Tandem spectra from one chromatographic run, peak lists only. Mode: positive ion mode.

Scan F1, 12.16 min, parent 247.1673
strong (>30%): 124.086 247.170
medium (5-30%): 80.948 125.093 148.098 201.101 222.983 230.884 237.911 245.098
weak (<5%): 189.116

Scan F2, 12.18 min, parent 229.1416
strong (>30%): 229.143
medium (5-30%): 106.067 117.981 119.974 128.969 136.042 150.073 168.987 171.081 181.970 189.951 193.155 211.127
weak (<5%): 163.968

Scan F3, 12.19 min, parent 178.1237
strong (>30%): 178.127
medium (5-30%): 94.900 119.052 120.052 123.090 134.071 138.088 146.062 155.936 158.094
weak (<5%): 135.928

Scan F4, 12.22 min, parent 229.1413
strong (>30%): 229.140
medium (5-30%): 148.090 184.882 186.099 186.988
weak (<5%): 119.973 143.988 159.060 173.014 188.904 189.116 190.902 211.125 225.947

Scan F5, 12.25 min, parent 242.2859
strong (>30%): 242.286
medium (5-30%): 82.946 90.979 125.030 126.033 139.987 161.965 184.895 205.997 212.876 231.885
weak (<5%): 118.975 165.093 175.038

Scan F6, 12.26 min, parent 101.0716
strong (>30%): 101.071
medium (5-30%): 98.004

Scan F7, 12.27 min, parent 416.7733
strong (>30%): 80.949
medium (5-30%): 82.943 116.052 125.034 132.987 144.992 167.034 190.891 248.854 271.113 326.899 346.790 415.022 415.231

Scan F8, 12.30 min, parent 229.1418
strong (>30%): 229.143
medium (5-30%): 141.052 142.989 145.076 145.952 148.087 168.045 169.087 181.952 183.102 185.127 194.152

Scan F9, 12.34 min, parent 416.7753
strong (>30%): 80.948
medium (5-30%): 82.946 90.977 188.951 190.911 192.947 208.907 284.820 327.139 333.101 383.266 414.289 415.190 415.227

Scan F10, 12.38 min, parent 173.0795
strong (>30%): 173.078
medium (5-30%): 87.045 155.057 160.105
weak (<5%): 133.934

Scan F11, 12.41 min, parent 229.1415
strong (>30%): 229.141
medium (5-30%): 119.974 131.970 133.079 148.087 163.969 181.981 184.116 186.983 197.952

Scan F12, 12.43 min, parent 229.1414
strong (>30%): 229.143
medium (5-30%): 84.080 129.974 131.048 144.994 149.924 184.887 186.104 186.984 188.978

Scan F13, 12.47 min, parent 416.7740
strong (>30%): 80.948
medium (5-30%): 82.939 100.958 119.084 140.071 184.890 196.871 248.985 274.020 361.201 371.830 382.985 415.192 415.231

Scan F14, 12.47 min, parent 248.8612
strong (>30%): 80.950 124.087
medium (5-30%): 125.077 145.928 162.914 189.112 247.171
weak (<5%): 190.125

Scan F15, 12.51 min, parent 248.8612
strong (>30%): 80.949 124.088
medium (5-30%): 90.969 90.982 136.065 160.991 165.113 181.094 190.903 247.162
weak (<5%): 194.127

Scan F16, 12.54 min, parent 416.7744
strong (>30%): 80.948
medium (5-30%): 82.946 107.968 140.065 168.033 184.877 190.898 248.861 322.186 347.772 357.143 359.202 378.760 415.191

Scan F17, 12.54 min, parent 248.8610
strong (>30%): 80.949 124.088 247.162
medium (5-30%): 82.946 83.059 90.976 107.968 125.093 135.001 138.073 164.123 190.902 206.139 232.096

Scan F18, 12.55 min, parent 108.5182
strong (>30%): 98.514

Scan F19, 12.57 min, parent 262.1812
strong (>30%): 262.182
medium (5-30%): 135.003 148.085 189.099 220.139 220.175 221.989
weak (<5%): 80.947 96.925 146.083 171.047 177.091 193.083 203.066

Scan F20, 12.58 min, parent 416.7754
strong (>30%): 80.949 82.946
medium (5-30%): 107.970 135.007 168.039 188.154 190.883 218.049 258.885 295.151 361.270 372.244 415.191 415.270

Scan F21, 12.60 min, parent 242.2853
strong (>30%): 242.288
medium (5-30%): 90.977 172.980 182.083 184.888

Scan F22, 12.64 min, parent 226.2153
strong (>30%): 226.217
medium (5-30%): 84.046 90.976 116.972 119.974 127.979 158.966 161.965 163.965 172.067 179.976 184.988 186.986 190.012

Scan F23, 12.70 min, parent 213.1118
strong (>30%): 130.088 213.109
medium (5-30%): 80.948 96.925 114.066 125.094 127.033 127.136 131.087 147.037 154.095 154.118

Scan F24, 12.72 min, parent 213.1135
strong (>30%): 130.088 213.115
medium (5-30%): 82.950 97.101 115.051 132.092 154.083 154.168 156.083 170.192 177.112
weak (<5%): 96.917 190.966 198.111

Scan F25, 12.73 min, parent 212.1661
strong (>30%): 130.088 212.165
medium (5-30%): 83.086 97.104 144.024 153.082 172.957 173.098 183.134 184.025 195.101

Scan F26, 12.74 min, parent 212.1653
strong (>30%): 130.088 212.167
medium (5-30%): 131.089 153.172 170.188 195.125
weak (<5%): 83.089 97.100 107.064 198.105

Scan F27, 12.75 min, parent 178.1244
strong (>30%): 178.122
medium (5-30%): 91.054 119.049 120.050 133.077 136.074 160.960
weak (<5%): 106.964 133.972 135.917 161.108

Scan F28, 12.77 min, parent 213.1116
strong (>30%): 130.086 213.111
medium (5-30%): 115.056 131.086 132.013 154.160 155.139 170.193

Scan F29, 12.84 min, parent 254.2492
strong (>30%): 254.250
medium (5-30%): 80.949 82.945 86.099 98.103 123.040 129.070 131.064 138.913 165.050 172.092 173.082 174.112 212.233

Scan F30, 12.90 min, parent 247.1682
strong (>30%): 124.088 247.171
medium (5-30%): 80.946 107.967 124.066 126.125 148.090 188.993 189.117 206.137 245.265

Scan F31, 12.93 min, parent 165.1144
strong (>30%): 165.115
medium (5-30%): 83.061 84.046 96.920 124.085 125.069 136.103 147.090 148.093 151.119

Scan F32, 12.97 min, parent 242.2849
strong (>30%): 242.287
medium (5-30%): 85.103 131.975 184.894 200.201

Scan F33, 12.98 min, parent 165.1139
strong (>30%): 165.115
medium (5-30%): 80.948 84.081 87.044 107.061 120.081 124.088 131.050
weak (<5%): 133.046

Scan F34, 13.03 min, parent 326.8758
strong (>30%): 90.978 158.964
medium (5-30%): 80.948 98.920 181.088 184.980 191.026 192.880 216.922 237.112 261.895 263.887 279.894 286.905

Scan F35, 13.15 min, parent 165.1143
strong (>30%): 165.115
medium (5-30%): 83.061 96.922 107.065 124.088 148.094
weak (<5%): 147.090

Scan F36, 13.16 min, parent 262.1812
strong (>30%): 262.182
weak (<5%): 107.968 123.045 176.000 180.061 189.093 190.085 217.153 218.952 221.876 227.032 228.893 230.127 238.880

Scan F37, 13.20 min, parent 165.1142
strong (>30%): 165.115
medium (5-30%): 80.950 82.066 82.940 108.049 120.085 123.093 124.090 129.971 147.093 147.951 148.090

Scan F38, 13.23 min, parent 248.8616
strong (>30%): 124.087
medium (5-30%): 80.949 82.945 87.095 98.074 115.001 125.074 165.118 166.094 189.075 191.025 207.143 247.111 247.173

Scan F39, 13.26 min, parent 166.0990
strong (>30%): 124.088 166.097
medium (5-30%): 80.946 81.040 83.062 120.084 149.084
weak (<5%): 119.956 120.971

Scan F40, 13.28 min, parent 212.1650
strong (>30%): 130.086 212.168
medium (5-30%): 82.947 83.088 96.921 97.103 129.105 130.060 153.165 170.196 171.195 195.126

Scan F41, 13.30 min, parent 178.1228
strong (>30%): 178.125
medium (5-30%): 91.056 119.049 136.049 154.972 159.971

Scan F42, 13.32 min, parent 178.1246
strong (>30%): 178.122
medium (5-30%): 151.121 153.940 155.935 160.115

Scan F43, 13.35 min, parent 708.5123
strong (>30%): 439.205 495.266 551.328 607.388 663.457 708.514
medium (5-30%): 327.085 383.142 440.213 496.273 552.332 608.387 664.455 705.475

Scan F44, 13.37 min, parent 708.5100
strong (>30%): 439.206 495.265 551.331 552.329 607.396 608.397 663.449 664.457 708.508
medium (5-30%): 327.080 383.141 440.211 496.272 704.972

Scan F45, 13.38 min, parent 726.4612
strong (>30%): 685.436 686.438
medium (5-30%): 687.439
weak (<5%): 664.463 685.306 688.433

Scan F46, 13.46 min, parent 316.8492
strong (>30%): 80.950 148.933
medium (5-30%): 82.948 135.928 140.885 190.906 196.863 227.057 250.915 258.162 273.887 273.979 279.167 315.186

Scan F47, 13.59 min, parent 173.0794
strong (>30%): 173.079
medium (5-30%): 131.083 133.932 149.939

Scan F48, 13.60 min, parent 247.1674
strong (>30%): 80.949 124.089 247.168
medium (5-30%): 90.976 125.093 135.968 148.091 185.132 203.942 204.981 207.140 222.976
weak (<5%): 165.111 189.111

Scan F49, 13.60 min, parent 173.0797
strong (>30%): 173.079
medium (5-30%): 154.156

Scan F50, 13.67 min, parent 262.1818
strong (>30%): 262.181
medium (5-30%): 135.004 161.099 164.105 204.026 221.078
weak (<5%): 134.017 146.057 175.114 178.993 185.090 189.089 200.857 246.150

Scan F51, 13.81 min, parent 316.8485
strong (>30%): 80.948
medium (5-30%): 85.100 90.975 104.008 122.984 135.001 138.898 146.980 148.937 153.946 158.958 191.035 260.948 271.115

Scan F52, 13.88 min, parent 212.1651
strong (>30%): 83.087 130.087 212.166
medium (5-30%): 153.170 170.182 210.146

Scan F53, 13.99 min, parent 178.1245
strong (>30%): 178.124
medium (5-30%): 98.076 119.041

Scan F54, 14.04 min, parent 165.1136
strong (>30%): 165.116
medium (5-30%): 80.950 107.060 124.086 135.069 148.086

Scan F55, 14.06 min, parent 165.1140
strong (>30%): 165.115
medium (5-30%): 80.949 107.967 108.054 124.090 133.060

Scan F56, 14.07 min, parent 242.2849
strong (>30%): 242.286
medium (5-30%): 85.106 90.976 107.962
weak (<5%): 184.887

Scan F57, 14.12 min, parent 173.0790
strong (>30%): 173.079
medium (5-30%): 128.112 131.930
weak (<5%): 90.980

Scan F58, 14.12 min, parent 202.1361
strong (>30%): 202.136
medium (5-30%): 80.948 98.075 120.055 128.128 134.017 135.006 135.986 159.951 160.965 167.149 179.983 184.982 185.098

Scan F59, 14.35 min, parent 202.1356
strong (>30%): 120.058 202.136
medium (5-30%): 121.067 134.015 134.997 145.985 159.959 177.981 179.978

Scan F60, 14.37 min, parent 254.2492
strong (>30%): 83.085 113.962 126.961 172.099 181.091 186.072 212.236 213.049 213.114 238.120
medium (5-30%): 211.157

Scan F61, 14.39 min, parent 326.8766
strong (>30%): 90.977 135.003 158.964
medium (5-30%): 80.947 137.058 215.901 216.926 222.905 263.885 271.115 279.903 283.153 284.908 293.791

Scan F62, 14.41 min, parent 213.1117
strong (>30%): 130.087 213.114
medium (5-30%): 83.087 102.089 133.076 153.164 170.191 174.116 179.099 199.107
weak (<5%): 131.092 154.113 184.089 195.130

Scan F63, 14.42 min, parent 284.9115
strong (>30%): 80.949 216.924
medium (5-30%): 126.089 148.090 165.130 200.082 218.927 229.097 242.283 245.878 259.884 280.904 283.162 283.288

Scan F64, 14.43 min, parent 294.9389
strong (>30%): 90.977 158.965 226.949
medium (5-30%): 80.948 99.119 151.091 190.016 200.952 208.888 229.185 234.015 235.230 293.140 293.176

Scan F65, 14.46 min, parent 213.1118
strong (>30%): 130.086 213.113
medium (5-30%): 125.051 144.006 145.069 153.168 170.188 179.097
weak (<5%): 83.085 172.958 196.102

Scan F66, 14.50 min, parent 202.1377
strong (>30%): 120.060 202.135
medium (5-30%): 80.948 107.950 115.964 120.028 135.004 144.083 161.089 177.971
weak (<5%): 161.123 178.982

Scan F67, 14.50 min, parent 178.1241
strong (>30%): 178.122
medium (5-30%): 97.063 119.049 131.978 138.091
weak (<5%): 137.071

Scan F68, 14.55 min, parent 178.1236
strong (>30%): 178.125
medium (5-30%): 119.050 120.056 161.112
weak (<5%): 122.072

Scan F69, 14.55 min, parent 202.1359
strong (>30%): 120.059 202.137
medium (5-30%): 82.948 104.949 115.982 121.970 122.053 133.988 143.967 179.980

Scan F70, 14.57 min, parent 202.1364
strong (>30%): 120.058 202.136
medium (5-30%): 90.976 100.110 120.038 121.061 122.057 134.014 134.999 146.085 159.111 160.969 161.971 179.985

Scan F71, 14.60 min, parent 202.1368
strong (>30%): 120.058 202.135
medium (5-30%): 82.944 90.009 119.035 131.979 133.970 146.074 175.127 177.976

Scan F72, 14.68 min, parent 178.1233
strong (>30%): 178.124
medium (5-30%): 119.049
weak (<5%): 161.069 171.977 172.126 173.993

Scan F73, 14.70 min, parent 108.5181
strong (>30%): 87.006 88.005 98.516

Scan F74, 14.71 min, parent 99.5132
strong (>30%): 88.004 97.010
medium (5-30%): 79.996 87.004 89.001 92.951 93.006 96.012 98.007
weak (<5%): 87.877 88.110

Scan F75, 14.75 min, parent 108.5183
strong (>30%): 86.008 87.004 96.010 98.014
medium (5-30%): 78.003 82.996 90.946 95.013 97.008 99.949 106.015
weak (<5%): 97.949

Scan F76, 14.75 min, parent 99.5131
strong (>30%): 87.005 88.005 96.011 97.010
medium (5-30%): 78.001 78.995 87.080 89.004 90.948 98.005
weak (<5%): 74.935 81.939 92.952

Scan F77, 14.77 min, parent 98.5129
strong (>30%): 87.004 96.010 97.011
medium (5-30%): 78.000 86.008 88.005 90.948
weak (<5%): 83.996 88.024 95.030 96.932 96.994

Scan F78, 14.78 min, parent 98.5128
strong (>30%): 87.004 96.010
medium (5-30%): 86.009 89.009 95.012 97.009
weak (<5%): 86.937 86.980 87.043 88.006 88.019 88.951 90.949

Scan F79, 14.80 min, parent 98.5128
strong (>30%): 87.005 96.010
medium (5-30%): 78.000 79.000 86.007 90.949 95.012 97.011
weak (<5%): 87.076 88.007

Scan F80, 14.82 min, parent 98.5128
strong (>30%): 87.005 96.010
medium (5-30%): 78.000 86.005 90.947 97.012
weak (<5%): 78.998 88.007 90.016 96.043

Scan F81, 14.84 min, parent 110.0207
strong (>30%): 87.005 96.010 99.014
medium (5-30%): 78.000 86.007 95.014 98.015 105.016
weak (<5%): 88.006 90.949 97.011 99.949

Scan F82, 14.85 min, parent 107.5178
strong (>30%): 75.011 84.015 86.008 86.993 87.003 87.967 93.022 95.013
medium (5-30%): 96.014

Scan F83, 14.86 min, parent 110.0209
strong (>30%): 87.005 96.010
medium (5-30%): 78.000 86.007 98.015 99.014 99.947 105.015
weak (<5%): 82.999 95.012 97.010 106.017 108.020

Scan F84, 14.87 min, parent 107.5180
strong (>30%): 86.005 87.005 90.874 93.024 95.014 100.991 105.033
medium (5-30%): 97.952

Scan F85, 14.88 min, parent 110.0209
strong (>30%): 87.005 96.010 99.014
medium (5-30%): 78.000 86.008 98.014
weak (<5%): 90.947 95.012 97.011 99.949 105.016 110.021

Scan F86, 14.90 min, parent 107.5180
strong (>30%): 77.004 84.012 86.008 93.020 96.009
medium (5-30%): 87.006 88.926 88.953 95.013 99.952 99.998

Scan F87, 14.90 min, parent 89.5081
strong (>30%): 87.005
medium (5-30%): 77.999 86.008
weak (<5%): 82.998

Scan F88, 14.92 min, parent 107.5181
strong (>30%): 86.008 93.022 96.011
medium (5-30%): 82.981 84.017 87.005 88.890 88.958 89.962 92.912 93.071 95.009 105.011

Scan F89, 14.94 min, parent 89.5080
strong (>30%): 87.005
medium (5-30%): 78.000 86.008

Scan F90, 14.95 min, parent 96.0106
strong (>30%): 86.007 87.006 90.949 96.010
medium (5-30%): 78.001 88.953 92.021
weak (<5%): 74.936 81.940

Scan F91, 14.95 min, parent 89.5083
strong (>30%): 87.005
medium (5-30%): 77.999 86.008

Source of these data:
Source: Mus musculus
Instrument: maXis
This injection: health: autism spectrum disorder model
Title: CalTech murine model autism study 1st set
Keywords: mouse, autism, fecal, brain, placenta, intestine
